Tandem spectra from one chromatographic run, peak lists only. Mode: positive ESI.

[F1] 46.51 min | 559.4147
146.9755 77 | 216.9406 71 | 226.9467 86 | 236.0040 102 | 268.0278 82 | 301.2112 75 | 396.6968 69 | 476.2986 77 |
502.1218 104 | 528.8461 75 | 528.9193 95 | 533.3553 128 | 553.5699 95 | 555.8506 95 | 556.8450 84 | 557.3881 77 |
557.4506 113 | 559.4134 999

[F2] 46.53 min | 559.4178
108.0996 103 | 231.0851 77 | 294.9334 79 | 319.7378 68 | 359.1516 68 | 362.9261 68 | 421.6861 81 | 429.7108 70 |
473.3366 63 | 476.2960 72 | 489.3687 83 | 539.2284 63 | 555.8527 107 | 556.3966 63 | 556.4294 72 | 557.4411 125 |
557.4687 131 | 559.4153 999

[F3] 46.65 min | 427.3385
96.9549 140 | 215.0963 197 | 226.9435 132 | 317.2913 76 | 346.2262 148 | 384.9236 144 | 408.3831 182 | 409.3946 106 |
410.3890 61 | 423.7856 68 | 424.2933 121 | 424.3220 91 | 425.2523 136 | 425.2933 102 | 425.3794 178 | 427.3346 999

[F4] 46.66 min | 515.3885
198.9769 137 | 203.9385 88 | 243.9321 76 | 276.8429 103 | 300.7142 85 | 329.2353 125 | 375.1669 91 | 382.3143 103 |
423.3313 115 | 462.3245 58 | 474.4643 82 | 482.5765 112 | 495.0529 106 | 505.7459 94 | 512.3408 70 | 513.3315 112 |
513.3940 82 | 515.3886 999

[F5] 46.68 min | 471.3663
217.1105 102 | 296.2622 169 | 299.8358 18 | 326.7472 117 | 405.1414 72 | 466.8766 75 | 468.3066 126 | 469.3704 147 |
469.4926 117 | 471.3633 999

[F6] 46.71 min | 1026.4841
117.0924 266 | 146.9846 271 | 430.9062 292 | 571.0878 266 | 695.4542 622 | 696.4509 298 | 728.5933 287 | 754.5356 999 |
755.5560 393 | 756.5152 271 | 780.6249 319 | 782.5984 313 | 802.4706 250 | 809.5724 271 | 822.4926 420 | 822.5516 430 |
890.5225 260 | 958.4989 303

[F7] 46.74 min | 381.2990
114.8969 54 | 147.9339 375 | 174.9278 178 | 215.1428 250 | 265.2836 348 | 376.6701 143 | 379.1595 339 | 379.2526 259 |
381.2963 999

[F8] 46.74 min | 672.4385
159.1352 302 | 230.1538 367 | 259.1690 486 | 409.7524 394 | 498.2386 275 | 538.3577 522 | 550.4669 284 | 576.4871 330 |
590.8892 275 | 606.4180 302 | 640.3944 275 | 647.6053 293 | 667.4854 467 | 669.3052 311 | 669.4686 999 | 669.5161 330 |
669.9667 586 | 670.4769 486

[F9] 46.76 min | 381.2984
96.0779 282 | 106.9528 264 | 149.0949 270 | 158.0987 331 | 174.9386 245 | 194.0961 208 | 226.9408 227 | 243.9293 355 |
245.2260 178 | 252.1749 233 | 273.0449 270 | 299.2440 257 | 313.2068 233 | 321.3066 233 | 338.3450 257 | 379.1680 294 |
379.2726 245 | 381.2960 999

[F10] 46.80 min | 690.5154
70.9124 273 | 104.1013 279 | 184.0742 751 | 325.8851 397 | 330.3984 279 | 342.7021 465 | 383.0147 348 | 393.7360 292 |
526.3250 348 | 549.4791 410 | 549.5009 397 | 550.4875 596 | 619.3069 310 | 650.5295 279 | 687.4308 999 | 687.4622 434 |
688.6113 298 | 690.5217 968

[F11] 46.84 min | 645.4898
137.0131 115 | 253.1602 126 | 270.9748 98 | 379.2367 87 | 393.2339 147 | 396.2209 96 | 431.1932 98 | 509.1716 85 |
524.5003 90 | 622.3621 85 | 627.5966 74 | 629.6207 85 | 641.8992 117 | 642.4031 87 | 643.4055 93 | 643.4372 128 |
643.6082 98 | 645.4823 999

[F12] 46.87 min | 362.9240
147.1269 219 | 158.9626 342 | 207.1307 287 | 226.8471 219 | 226.9488 999 | 227.9866 185 | 228.9453 123 | 229.1379 246 |
267.2755 240 | 318.2901 267 | 361.2133 123

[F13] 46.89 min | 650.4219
89.0617 494 | 184.0811 482 | 200.2412 425 | 226.9499 551 | 232.9044 459 | 270.9819 563 | 359.2142 436 | 379.3033 436 |
396.2294 448 | 512.9128 436 | 515.2145 551 | 515.2895 448 | 612.2556 494 | 620.9160 494 | 632.5744 597 | 647.4215 850 |
648.4335 930 | 650.4209 999

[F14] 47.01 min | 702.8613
87.0741 283 | 184.0718 912 | 184.1050 278 | 208.1364 278 | 226.9500 520 | 242.9263 211 | 311.6907 268 | 353.2272 258 |
385.0045 216 | 385.2866 309 | 430.9050 999 | 512.6635 216 | 582.8532 345 | 604.4164 232 | 635.4614 237 | 672.4348 386 |
672.9078 453 | 673.4515 258

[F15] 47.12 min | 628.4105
135.1130 366 | 145.9840 298 | 146.9755 223 | 226.9525 912 | 294.9417 261 | 371.1992 304 | 378.8892 285 | 430.8982 316 |
439.1877 248 | 467.9814 267 | 549.4857 285 | 551.5132 242 | 565.1055 236 | 566.0466 341 | 571.4568 354 | 598.3817 248 |
625.6968 267 | 628.4161 999

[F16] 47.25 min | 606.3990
92.9235 197 | 226.9571 190 | 244.9151 139 | 348.8813 153 | 378.8913 142 | 395.1307 135 | 405.3181 142 | 461.2958 135 |
479.9996 197 | 525.2772 124 | 541.2517 157 | 569.4448 179 | 576.9045 131 | 582.6835 160 | 602.4902 142 | 603.4412 219 |
604.3765 135 | 606.3943 999

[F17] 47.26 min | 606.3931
107.0842 280 | 135.0026 397 | 226.9476 609 | 310.9228 349 | 327.2210 329 | 394.8880 267 | 453.3888 301 | 469.9401 260 |
473.2948 267 | 521.4084 274 | 541.2870 260 | 558.2756 301 | 576.3530 322 | 581.7791 260 | 603.4084 287 | 603.4571 383 |
604.4233 315 | 606.3906 999

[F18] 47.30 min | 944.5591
146.9815 782 | 158.9570 731 | 265.9672 362 | 430.8953 413 | 572.4896 528 | 626.5270 384 | 721.4873 470 | 754.5372 500 |
780.5511 514 | 780.6017 427 | 781.5303 550 | 781.5406 514 | 806.5659 999 | 807.6122 420 | 808.5846 941 | 809.5670 369 |
823.5156 420 | 849.5359 420

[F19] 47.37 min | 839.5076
146.9825 999 | 162.9556 588 | 184.0723 733 | 430.9202 471 | 439.2185 373 | 571.4681 364 | 695.4562 378 | 721.4839 537 |
722.4665 401 | 754.5425 630 | 755.5294 756 | 770.5183 658 | 780.5322 509 | 782.5517 420 | 822.5164 775 | 823.5514 663 |
835.6481 471 | 836.6278 696

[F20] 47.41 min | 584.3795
149.0226 181 | 226.9576 131 | 242.9233 154 | 297.2020 146 | 301.2159 111 | 308.3042 123 | 364.9406 111 | 378.9217 138 |
397.2412 138 | 446.8864 131 | 447.9379 146 | 501.1530 135 | 536.7335 138 | 540.3698 127 | 548.8477 127 | 581.5143 138 |
582.3826 161 | 584.3776 999

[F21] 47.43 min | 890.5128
146.9826 537 | 162.9538 100 | 280.6985 94 | 549.4847 234 | 571.4710 352 | 571.5231 160 | 572.4761 210 | 625.5313 92 |
695.4625 319 | 696.4717 181 | 754.5314 999 | 754.6606 139 | 755.5443 390 | 756.5420 115 | 781.5446 104 | 822.5140 508 |
823.5236 222 | 890.5023 334

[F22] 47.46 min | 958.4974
146.9823 166 | 549.4822 134 | 571.4667 309 | 695.4629 428 | 696.4921 132 | 721.5057 166 | 754.5361 999 | 755.5378 311 |
755.5742 178 | 756.5541 243 | 780.7996 124 | 796.5103 199 | 822.5266 522 | 823.5408 296 | 823.6584 126 | 890.5092 132 |
956.5201 143 | 958.4960 183

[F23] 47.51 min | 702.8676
141.1236 196 | 146.9832 224 | 158.9621 214 | 184.0159 214 | 184.0696 999 | 226.9492 725 | 242.9236 214 | 262.2509 224 |
282.3048 205 | 286.9813 210 | 287.1801 214 | 304.3554 251 | 319.0072 274 | 430.9218 570 | 431.9075 187 | 495.5254 278 |
616.3989 192 | 698.8639 205

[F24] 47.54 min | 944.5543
195.1746 406 | 226.9460 406 | 362.9190 359 | 435.1661 382 | 572.4664 375 | 625.4950 874 | 627.3773 421 | 695.4302 851 |
721.4836 460 | 749.4935 515 | 754.5255 882 | 754.5393 796 | 755.5233 570 | 780.5430 539 | 796.5208 468 | 808.5884 414 |
822.5120 999 | 858.5655 367

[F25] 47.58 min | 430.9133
158.9651 333 | 185.0392 283 | 226.9489 999 | 280.1201 298 | 282.8959 319 | 294.9377 234 | 298.1804 241 | 311.1849 298 |
322.2252 234 | 362.0106 241 | 362.9162 241 | 365.1005 283 | 384.3253 305 | 385.7495 425 | 387.1489 347 | 388.3705 276 |
394.7684 255 | 429.3121 354

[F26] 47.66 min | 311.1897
181.8970 495 | 192.9590 577 | 205.2070 495 | 212.9727 471 | 214.9189 479 | 243.9198 487 | 248.9011 690 | 248.9328 471 |
250.2018 455 | 250.9118 999 | 272.1156 495 | 280.0515 528 | 285.8244 455 | 286.9351 544 | 288.9299 650 | 291.8328 479 |
297.8331 487 | 300.1559 463

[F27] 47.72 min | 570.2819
145.1016 321 | 260.0678 321 | 298.0340 363 | 313.1959 321 | 313.2802 327 | 385.2738 999 | 385.3112 472 | 387.3031 400 |
389.3048 418 | 465.5580 333 | 477.1751 333 | 488.6980 412 | 516.0606 357 | 520.2168 327 | 520.7147 388 | 525.5173 357 |
529.2389 369 | 546.7088 333

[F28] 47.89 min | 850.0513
192.9481 269 | 276.9721 288 | 281.1908 263 | 450.0300 307 | 560.2520 346 | 708.6086 480 | 710.8547 263 | 721.4707 487 |
744.7175 263 | 748.8201 301 | 768.3220 256 | 779.6736 263 | 801.8101 250 | 804.4529 282 | 808.0073 986 | 809.0333 288 |
811.2123 352 | 850.0565 999

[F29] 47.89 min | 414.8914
119.0085 393 | 173.1338 519 | 243.0666 409 | 281.8314 511 | 301.8396 401 | 318.9904 401 | 319.1902 401 | 328.0819 440 |
332.3674 488 | 337.2024 999 | 341.2385 417 | 363.3870 417 | 379.1059 425 | 386.2788 448 | 392.0726 448 | 395.1378 456 |
404.4811 417 | 413.3027 448

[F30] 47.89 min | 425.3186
149.1409 389 | 182.0258 420 | 258.1269 428 | 307.8596 460 | 328.8712 452 | 342.8529 404 | 345.2651 444 | 362.9664 500 |
370.3721 420 | 372.1920 444 | 378.8117 404 | 381.9102 412 | 385.7422 420 | 401.7942 412 | 404.0453 491 | 405.6697 507 |
423.7803 999 | 425.3239 500

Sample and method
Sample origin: Mus musculus
MS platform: maXis
Sample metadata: material: brain
Dataset: Autism MIA mouse model 20140808
Keywords: proteomics
